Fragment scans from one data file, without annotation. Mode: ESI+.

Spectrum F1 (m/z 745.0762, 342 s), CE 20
dominant (> 50 %):
401.0017
minor (4–15 %):
419.0124

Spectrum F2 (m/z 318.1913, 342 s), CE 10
dominant (> 50 %):
318.1912
trace (≤ 4 %):
229.1185 259.1178

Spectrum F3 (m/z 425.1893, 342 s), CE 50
dominant (> 50 %):
180.0881

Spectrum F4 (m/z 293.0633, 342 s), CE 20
dominant (> 50 %):
293.0635
trace (≤ 4 %):
149.0235 176.9807 204.9756 206.0126 224.0234 249.0429 275.1030 277.9510 287.9852

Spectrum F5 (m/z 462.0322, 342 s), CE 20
dominant (> 50 %):
249.0422 293.9894 402.0016
major (15–50 %):
177.9785 205.9735 207.9891 265.9947 286.0004 304.0108 312.0002

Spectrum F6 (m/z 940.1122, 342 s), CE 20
dominant (> 50 %):
348.0393 383.0285 391.0185 401.0393
major (15–50 %):
330.9974 516.0813
minor (4–15 %):
341.0179 349.0076 366.0499 409.0291

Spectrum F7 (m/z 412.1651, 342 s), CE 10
dominant (> 50 %):
412.1650
trace (≤ 4 %):
87.0442 101.0598 219.0864 236.0914

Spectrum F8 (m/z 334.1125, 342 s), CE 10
dominant (> 50 %):
334.1124
trace (≤ 4 %):
202.0701

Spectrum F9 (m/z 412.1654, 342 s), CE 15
dominant (> 50 %):
412.1652
trace (≤ 4 %):
87.0443 101.0599 122.0713 219.0866 236.0918 283.1223 317.1233 395.1379

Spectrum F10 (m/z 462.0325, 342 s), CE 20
dominant (> 50 %):
293.9897 304.0108 402.0022
major (15–50 %):
177.9787 205.9736 207.9892 265.9949 286.0017 312.0005
minor (4–15 %):
223.9841

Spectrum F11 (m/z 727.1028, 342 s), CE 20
dominant (> 50 %):
330.9975 341.0183 383.0285 391.0188 401.0393
major (15–50 %):
214.9864 275.0077 303.0031 323.0076 349.0079

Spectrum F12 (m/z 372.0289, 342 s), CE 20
dominant (> 50 %):
248.0344 266.0450 311.9963 330.0070
major (15–50 %):
223.9992 224.0232 230.0239 251.0102 287.9852
minor (4–15 %):
206.0126

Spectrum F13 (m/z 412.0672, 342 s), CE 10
dominant (> 50 %):
412.0669
minor (4–15 %):
236.0344

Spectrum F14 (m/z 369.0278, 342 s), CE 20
dominant (> 50 %):
369.0276
major (15–50 %):
234.9904 266.9954 302.9956
minor (4–15 %):
193.0502 216.9798 224.9851 278.9958 321.0064 328.0408

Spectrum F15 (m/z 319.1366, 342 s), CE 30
dominant (> 50 %):
227.0891
major (15–50 %):
211.0868 301.1184 319.1372
minor (4–15 %):
115.0368

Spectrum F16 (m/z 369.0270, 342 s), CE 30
dominant (> 50 %):
234.9902
major (15–50 %):
158.9741 198.9690 216.9796 224.9848 248.9848 266.9954 302.9952 369.0279
minor (4–15 %):
193.0501

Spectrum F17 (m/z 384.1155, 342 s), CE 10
dominant (> 50 %):
384.1154
major (15–50 %):
252.0731

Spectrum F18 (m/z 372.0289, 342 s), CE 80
dominant (> 50 %):
56.9650 178.0177
major (15–50 %):
83.9759 180.0334 180.9933 196.0283 198.0439
minor (4–15 %):
101.9865 116.9973 160.0071

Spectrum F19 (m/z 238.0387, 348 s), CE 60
dominant (> 50 %):
56.9649
major (15–50 %):
169.0173
minor (4–15 %):
74.0061 128.9860 146.9966 151.0067 153.0223 161.0122 171.0330 187.0279

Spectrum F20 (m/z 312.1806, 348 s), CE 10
dominant (> 50 %):
312.1803
minor (4–15 %):
180.0872 289.0596
trace (≤ 4 %):
248.8999 266.9104 271.0482 271.0849 288.9010 288.9688 306.9793

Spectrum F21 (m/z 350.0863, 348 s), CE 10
dominant (> 50 %):
350.0872
trace (≤ 4 %):
150.8307 178.2239 199.9873 258.9176 283.0371 283.8865 308.8444 313.0284 332.1238

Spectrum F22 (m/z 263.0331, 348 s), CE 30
dominant (> 50 %):
177.0213
minor (4–15 %):
114.9845 116.9638 120.0811 130.9794 132.9588 132.9951 162.0218 185.1079 221.0111

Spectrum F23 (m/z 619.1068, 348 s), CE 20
dominant (> 50 %):
384.1153 406.0973
minor (4–15 %):
252.0730 274.0550

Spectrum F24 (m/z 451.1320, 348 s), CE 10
dominant (> 50 %):
451.1320
major (15–50 %):
330.0650 410.0216
minor (4–15 %):
241.0316 428.0329
trace (≤ 4 %):
188.1032 348.0760 371.0180 371.0431 421.6808

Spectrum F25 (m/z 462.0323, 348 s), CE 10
dominant (> 50 %):
293.9899
major (15–50 %):
312.0005 402.0014 462.0330
minor (4–15 %):
265.9942 285.9998 304.0107 420.0125

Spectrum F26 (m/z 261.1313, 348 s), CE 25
dominant (> 50 %):
261.1313
trace (≤ 4 %):
86.0966

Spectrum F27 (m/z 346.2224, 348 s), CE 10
dominant (> 50 %):
346.2223
trace (≤ 4 %):
346.0564 346.1331

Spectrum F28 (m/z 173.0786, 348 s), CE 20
dominant (> 50 %):
173.0787
trace (≤ 4 %):
131.0858 131.9300 131.9744 145.1014 149.9406 149.9615

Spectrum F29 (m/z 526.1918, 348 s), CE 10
dominant (> 50 %):
526.1915
trace (≤ 4 %):
350.1595

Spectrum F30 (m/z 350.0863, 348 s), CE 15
dominant (> 50 %):
350.0872
trace (≤ 4 %):
139.8703 174.0544 218.0131 218.0434 251.0998 297.7465 321.2257 327.0381

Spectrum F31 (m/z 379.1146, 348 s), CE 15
dominant (> 50 %):
203.0818 379.1151
major (15–50 %):
259.0693
minor (4–15 %):
258.0803 319.0452 323.0245 338.0479
trace (≤ 4 %):
178.2267 203.0313 216.1133

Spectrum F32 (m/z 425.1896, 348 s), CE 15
dominant (> 50 %):
180.0881 312.1303
minor (4–15 %):
249.0733 324.0104 342.0211 384.0315 402.0434

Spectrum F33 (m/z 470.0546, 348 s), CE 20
dominant (> 50 %):
257.0448 330.0652
major (15–50 %):
275.0554
minor (4–15 %):
337.0017 348.0758 349.0370

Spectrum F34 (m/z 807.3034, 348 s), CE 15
dominant (> 50 %):
204.0867
minor (4–15 %):
186.0758 257.9815 380.1194 428.1925 570.2187

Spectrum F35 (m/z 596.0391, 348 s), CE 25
dominant (> 50 %):
306.0290 348.0396
major (15–50 %):
260.0236 287.9861 288.0183 323.0078 341.0190 358.0601 383.0291 401.0396

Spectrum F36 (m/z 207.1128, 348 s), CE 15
dominant (> 50 %):
207.1126
trace (≤ 4 %):
163.0810

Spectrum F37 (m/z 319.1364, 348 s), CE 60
dominant (> 50 %):
211.0865
minor (4–15 %):
56.9649 80.0496 96.0683 109.0761 183.0915 198.0788 222.0787 223.0865

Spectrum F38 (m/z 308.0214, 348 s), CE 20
dominant (> 50 %):
223.0040 285.0047
major (15–50 %):
241.0144 266.9942
minor (4–15 %):
217.9988 222.0065 243.0181 261.0288 285.0412

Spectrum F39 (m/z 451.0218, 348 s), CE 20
dominant (> 50 %):
451.0217
major (15–50 %):
353.0543
minor (4–15 %):
298.9741 316.9848
trace (≤ 4 %):
219.0172 288.9687 306.9791 354.0072 354.0575 371.0641

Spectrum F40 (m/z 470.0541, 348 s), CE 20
dominant (> 50 %):
257.0446 330.0649
major (15–50 %):
275.0556
minor (4–15 %):
215.0228 257.0697 275.0803 293.9918 348.0750 349.0361 390.1237

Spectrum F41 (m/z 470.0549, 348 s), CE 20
dominant (> 50 %):
257.0451 330.0657
major (15–50 %):
275.0557
minor (4–15 %):
257.0692 275.0804 293.9915 337.0024 348.0762 349.0376 390.1235

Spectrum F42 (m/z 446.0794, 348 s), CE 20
dominant (> 50 %):
233.0699 446.0797
major (15–50 %):
251.0805
minor (4–15 %):
314.0346
trace (≤ 4 %):
313.0268

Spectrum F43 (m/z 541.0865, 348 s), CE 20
dominant (> 50 %):
373.0445
major (15–50 %):
257.0331 313.0233
minor (4–15 %):
215.0230 293.0346 317.3249 355.0713 365.0551 383.0615 391.0558

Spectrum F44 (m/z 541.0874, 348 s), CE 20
dominant (> 50 %):
373.0451
major (15–50 %):
257.0339 313.0238
minor (4–15 %):
215.0234 233.0342 285.0290 331.0351 365.0568 367.4545 391.0573

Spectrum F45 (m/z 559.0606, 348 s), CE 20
dominant (> 50 %):
330.9983 391.0183
major (15–50 %):
275.0077 349.0092 383.0278
minor (4–15 %):
232.9969 303.0039 373.0091 401.0405 407.8152

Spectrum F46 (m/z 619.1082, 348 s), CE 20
dominant (> 50 %):
384.1155 406.0976
minor (4–15 %):
252.0732 274.0548

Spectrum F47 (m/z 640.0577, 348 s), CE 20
dominant (> 50 %):
330.0651 410.0220
minor (4–15 %):
152.0510 337.0775 347.0104 348.0751 410.0509 426.9673 428.0323 463.1197

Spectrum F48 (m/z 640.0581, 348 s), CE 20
dominant (> 50 %):
330.0654 410.0223
minor (4–15 %):
132.0447 348.0766 403.0272 428.0325 463.1178

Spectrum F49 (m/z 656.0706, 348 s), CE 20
dominant (> 50 %):
348.0395 401.0396
major (15–50 %):
275.0192 346.0381 366.0500 383.0291 400.0816 418.1293 443.0614 516.0825

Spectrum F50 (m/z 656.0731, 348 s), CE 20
dominant (> 50 %):
275.0188 348.0392
major (15–50 %):
178.2277 346.0378 366.0502 383.0284 400.0826 401.0391 443.0607 516.0812

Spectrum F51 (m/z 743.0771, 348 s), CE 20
dominant (> 50 %):
399.0016
minor (4–15 %):
282.9907 312.1370 318.9901 337.0017 380.9919 394.4695 406.9869 417.0117 435.8470

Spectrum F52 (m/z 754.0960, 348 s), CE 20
dominant (> 50 %):
373.0449
major (15–50 %):
348.0398 401.0397 516.0826
minor (4–15 %):
132.0451 257.9809 330.0660 366.0504 383.0282 391.0567

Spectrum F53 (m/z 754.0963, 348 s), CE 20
dominant (> 50 %):
373.0444
major (15–50 %):
348.0395 401.0373 516.0811
minor (4–15 %):
257.9809 273.9549 330.0643 366.0490 383.0292 391.0541

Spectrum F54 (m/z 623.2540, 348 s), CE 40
dominant (> 50 %):
180.0882

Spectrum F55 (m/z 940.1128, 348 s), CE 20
dominant (> 50 %):
391.0187 401.0394
major (15–50 %):
341.0185 348.0392 349.0078 366.0499 383.0293 419.0507 516.0829
minor (4–15 %):
409.0294

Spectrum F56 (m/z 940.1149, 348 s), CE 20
dominant (> 50 %):
348.0389 391.0186 401.0388
major (15–50 %):
330.9978 383.0288 516.0817
minor (4–15 %):
341.0181 349.0089 366.0504 419.0497

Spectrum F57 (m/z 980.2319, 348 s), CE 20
dominant (> 50 %):
384.1155
minor (4–15 %):
257.9807 385.1191 422.0628 423.0663 440.0728

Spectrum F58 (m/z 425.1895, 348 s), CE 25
dominant (> 50 %):
180.0884
major (15–50 %):
249.1604 312.1307
minor (4–15 %):
224.0234 249.0735 249.1239 250.1080 342.0236 345.0156 384.0363

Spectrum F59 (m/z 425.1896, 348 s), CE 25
dominant (> 50 %):
180.0882
major (15–50 %):
249.0733
minor (4–15 %):
151.0388 241.0314 249.1233 286.0319 312.1317 314.0260 324.0105 342.0215

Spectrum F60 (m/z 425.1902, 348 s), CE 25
dominant (> 50 %):
180.0885
major (15–50 %):
312.1311
minor (4–15 %):
151.0395 342.0228 402.0438

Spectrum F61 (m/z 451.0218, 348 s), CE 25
dominant (> 50 %):
353.0543 451.0217
major (15–50 %):
298.9742 316.9847
minor (4–15 %):
219.0173 288.9687 306.9791 354.0577 371.0650
trace (≤ 4 %):
201.0065

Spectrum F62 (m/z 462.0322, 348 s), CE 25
dominant (> 50 %):
177.9787 205.9736 293.9899 304.0111
major (15–50 %):
207.9895 223.9841 265.9945 286.0029 312.0005 402.0020

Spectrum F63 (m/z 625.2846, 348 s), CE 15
dominant (> 50 %):
625.2836
minor (4–15 %):
57.9429 144.9396 227.8461 377.6710 431.3381 507.8342 526.9860 575.7563
trace (≤ 4 %):
349.2288

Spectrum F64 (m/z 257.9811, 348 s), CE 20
dominant (> 50 %):
194.0192
major (15–50 %):
62.9820 125.9361 257.9811
minor (4–15 %):
155.0345 166.0242 191.0011 216.0546 234.0652 234.9911

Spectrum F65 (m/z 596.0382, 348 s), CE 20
dominant (> 50 %):
348.0393 401.0394
major (15–50 %):
287.9855 288.0180 306.0287 341.0182 358.0601 366.0498 383.0287
minor (4–15 %):
323.0077

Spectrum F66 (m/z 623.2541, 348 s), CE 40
dominant (> 50 %):
180.0883

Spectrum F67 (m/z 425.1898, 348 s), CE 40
dominant (> 50 %):
180.0884
minor (4–15 %):
165.0695 206.0130 224.0231 231.1496 243.0182 249.1241 249.1608

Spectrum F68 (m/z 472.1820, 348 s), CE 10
dominant (> 50 %):
472.1816
minor (4–15 %):
296.1494

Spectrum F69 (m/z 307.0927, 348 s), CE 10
dominant (> 50 %):
307.0926
trace (≤ 4 %):
150.0584

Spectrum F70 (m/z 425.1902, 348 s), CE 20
dominant (> 50 %):
180.0884
major (15–50 %):
312.1307
minor (4–15 %):
165.0697 249.0744 286.0320 324.0125 342.0224 345.0156

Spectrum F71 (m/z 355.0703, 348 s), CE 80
dominant (> 50 %):
56.9649
major (15–50 %):
169.0173 171.0330
minor (4–15 %):
128.9861 146.9967 151.0068 153.0225 161.0122 187.0279 189.0436

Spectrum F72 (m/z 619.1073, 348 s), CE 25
dominant (> 50 %):
274.0551 384.1154 406.0974
major (15–50 %):
252.0731

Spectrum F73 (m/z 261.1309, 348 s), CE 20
dominant (> 50 %):
261.1311

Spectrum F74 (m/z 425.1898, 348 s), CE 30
dominant (> 50 %):
180.0882

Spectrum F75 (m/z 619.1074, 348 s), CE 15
dominant (> 50 %):
384.1154 406.0974
minor (4–15 %):
274.0550

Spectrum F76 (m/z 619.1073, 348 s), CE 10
dominant (> 50 %):
384.1153 406.0972

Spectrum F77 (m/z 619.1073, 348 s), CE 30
dominant (> 50 %):
252.0730 274.0550 384.1153
major (15–50 %):
406.0973

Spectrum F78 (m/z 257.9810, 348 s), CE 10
dominant (> 50 %):
257.9811
major (15–50 %):
194.0191
minor (4–15 %):
62.9819
trace (≤ 4 %):
126.9439 216.0546 217.0063

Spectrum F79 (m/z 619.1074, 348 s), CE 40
dominant (> 50 %):
252.0730 274.0550
minor (4–15 %):
158.0440 234.0624 256.0444 384.1152

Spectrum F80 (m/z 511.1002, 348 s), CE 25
dominant (> 50 %):
335.0675
minor (4–15 %):
206.0249 511.1000

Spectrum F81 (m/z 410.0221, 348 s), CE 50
dominant (> 50 %):
171.0329 189.0436
major (15–50 %):
153.0225
minor (4–15 %):
56.9650 197.0122 215.0228

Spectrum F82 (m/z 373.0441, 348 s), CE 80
dominant (> 50 %):
56.9649
major (15–50 %):
140.9845 169.0173 171.0329
minor (4–15 %):
116.9846 128.9856 153.0225 161.0122 187.0278 189.0434

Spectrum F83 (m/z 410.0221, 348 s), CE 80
dominant (> 50 %):
56.9649
major (15–50 %):
169.0173 171.0329 189.0434
minor (4–15 %):
128.9859 146.9965 153.0224 161.0122 178.0175 187.0280

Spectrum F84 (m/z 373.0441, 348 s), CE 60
dominant (> 50 %):
171.0329 189.0435
major (15–50 %):
56.9649 140.9846 153.0224
minor (4–15 %):
116.9846 128.9852 143.0003 144.9798 169.0172

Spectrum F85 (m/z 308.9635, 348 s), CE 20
dominant (> 50 %):
193.9902 217.0063
major (15–50 %):
205.9902 221.9854 224.0007 245.0010 247.0169
minor (4–15 %):
113.9639 203.9746 242.0124

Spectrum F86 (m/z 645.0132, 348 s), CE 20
dominant (> 50 %):
432.0037
major (15–50 %):
181.0473 450.0149
minor (4–15 %):
227.9943 352.0471 422.9932 486.9555 504.9654

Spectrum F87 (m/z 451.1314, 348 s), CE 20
dominant (> 50 %):
241.0312 330.0651 451.1317
major (15–50 %):
211.1078 330.1120 332.1276
minor (4–15 %):
223.0206 255.9750 280.1293 348.0755

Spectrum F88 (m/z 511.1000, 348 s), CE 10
dominant (> 50 %):
511.0996
major (15–50 %):
335.0675

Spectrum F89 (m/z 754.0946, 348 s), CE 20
dominant (> 50 %):
373.0443
major (15–50 %):
348.0392 401.0391 516.0813
minor (4–15 %):
313.0226 330.0653 366.0498 383.0286 391.0552 480.9964

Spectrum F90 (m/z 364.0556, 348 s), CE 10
dominant (> 50 %):
151.0394 271.0292 280.0344 285.0448 364.0557
major (15–50 %):
169.0500 276.0395 341.0188 359.0291
minor (4–15 %):
313.0238

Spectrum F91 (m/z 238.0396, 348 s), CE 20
dominant (> 50 %):
171.0333 189.0439 215.0232
major (15–50 %):
196.0465 233.0338
minor (4–15 %):
153.0227 197.0126 207.0547

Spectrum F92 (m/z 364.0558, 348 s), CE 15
dominant (> 50 %):
151.0392
major (15–50 %):
169.0498 232.9972 271.0290 285.0451 341.0188
minor (4–15 %):
280.0348 313.0237 331.0344 359.0290

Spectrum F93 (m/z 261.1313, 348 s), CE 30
dominant (> 50 %):
261.1313
trace (≤ 4 %):
56.9648 84.9597 120.0810 200.9922 201.0070 237.9883 238.0014 243.1013 243.1155

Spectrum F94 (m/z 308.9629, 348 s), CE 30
dominant (> 50 %):
193.9900
major (15–50 %):
205.9899
minor (4–15 %):
113.9638 151.0391 177.9950 212.0003 217.0059 221.9848 224.0004 247.0168

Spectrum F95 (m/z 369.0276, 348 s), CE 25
dominant (> 50 %):
234.9905 266.9956 302.9957 369.0281
major (15–50 %):
158.9744 193.0502 198.9694 216.9798 224.9849 278.9955

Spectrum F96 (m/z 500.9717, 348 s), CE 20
dominant (> 50 %):
324.0308 403.9873 421.9976
major (15–50 %):
340.0256
minor (4–15 %):
132.0445 178.2266 199.1076 213.1234 312.0307 358.0365

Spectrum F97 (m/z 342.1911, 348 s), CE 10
dominant (> 50 %):
342.1909
trace (≤ 4 %):
133.0595 167.0127 167.0692 326.1352

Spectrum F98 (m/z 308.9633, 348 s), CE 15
dominant (> 50 %):
217.0062 245.0011
major (15–50 %):
193.9901 205.9903 247.0169
minor (4–15 %):
113.9639 203.9745 221.9851 224.0013 286.0025

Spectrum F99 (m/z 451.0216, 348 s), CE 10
dominant (> 50 %):
451.0214
trace (≤ 4 %):
275.1019 331.0627 353.8493 369.0269 370.9343

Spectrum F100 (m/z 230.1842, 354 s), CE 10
dominant (> 50 %):
185.1270
major (15–50 %):
125.1065 126.0905
minor (4–15 %):
143.1168

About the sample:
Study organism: Homo sapiens
Project: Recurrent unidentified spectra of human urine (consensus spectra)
